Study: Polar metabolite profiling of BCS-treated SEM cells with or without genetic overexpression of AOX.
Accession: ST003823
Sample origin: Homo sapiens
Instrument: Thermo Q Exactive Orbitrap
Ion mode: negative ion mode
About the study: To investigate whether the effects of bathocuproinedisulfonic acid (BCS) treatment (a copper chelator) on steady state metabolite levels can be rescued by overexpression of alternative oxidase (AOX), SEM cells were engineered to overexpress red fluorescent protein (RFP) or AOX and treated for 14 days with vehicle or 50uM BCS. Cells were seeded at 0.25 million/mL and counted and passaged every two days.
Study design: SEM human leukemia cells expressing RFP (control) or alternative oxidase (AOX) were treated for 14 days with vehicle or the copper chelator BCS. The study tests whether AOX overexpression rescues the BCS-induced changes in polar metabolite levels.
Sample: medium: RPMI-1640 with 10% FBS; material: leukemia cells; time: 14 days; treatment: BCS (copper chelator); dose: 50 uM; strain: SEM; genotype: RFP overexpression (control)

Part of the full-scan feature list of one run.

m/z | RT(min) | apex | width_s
296.476 | 7.22 | 1.5e5 | 6
407.027 | 7.22 | 1.5e5 | 7
533.984 | 7.22 | 1.3e5 | 7
169.087 | 7.22 | 1.3e5 | 32
244.007 | 7.22 | 1.2e5 | 9
197.046 | 7.22 | 1.1e5 | 7
241.035 | 7.22 | 1.0e5 | 6
173.082 | 7.22 | 9.8e4 | 12
293.997 | 7.22 | 9.1e4 | 12
480.082 | 7.22 | 8.8e4 | 7
198.060 | 7.22 | 7.8e4 | 15
318.052 | 7.22 | 7.6e4 | 6
359.002 | 7.22 | 6.0e4 | 3
394.041 | 7.22 | 5.9e4 | 7
274.481 | 7.23 | 1.4e5 | 6
290.013 | 7.23 | 6.3e4 | 7
114.056 | 7.24 | 1.0e6 | 4
152.996 | 7.24 | 9.8e5 | 9
423.059 | 7.24 | 4.7e5 | 18
115.004 | 7.24 | 4.4e5 | 12
406.993 | 7.24 | 2.3e5 | 6
151.026 | 7.24 | 2.1e5 | 9
334.990 | 7.24 | 1.8e5 | 9
387.821 | 7.24 | 1.4e5 | 7
422.062 | 7.24 | 1.3e5 | 16
307.969 | 7.24 | 9.0e4 | 7
389.819 | 7.24 | 8.7e4 | 9
243.023 | 7.24 | 7.9e4 | 6
130.999 | 7.24 | 7.1e4 | 10
336.987 | 7.24 | 6.8e4 | 6
234.158 | 7.24 | 6.2e4 | 3
360.995 | 7.26 | 8.9e4 | 10
586.992 | 7.26 | 1.2e6 | 3
275.979 | 7.26 | 9.1e5 | 3
260.993 | 7.26 | 7.6e5 | 3
350.976 | 7.26 | 6.7e5 | 3
228.013 | 7.26 | 5.5e5 | 3
110.991 | 7.26 | 3.5e5 | 6
426.937 | 7.26 | 3.4e5 | 3
321.985 | 7.26 | 2.8e5 | 4
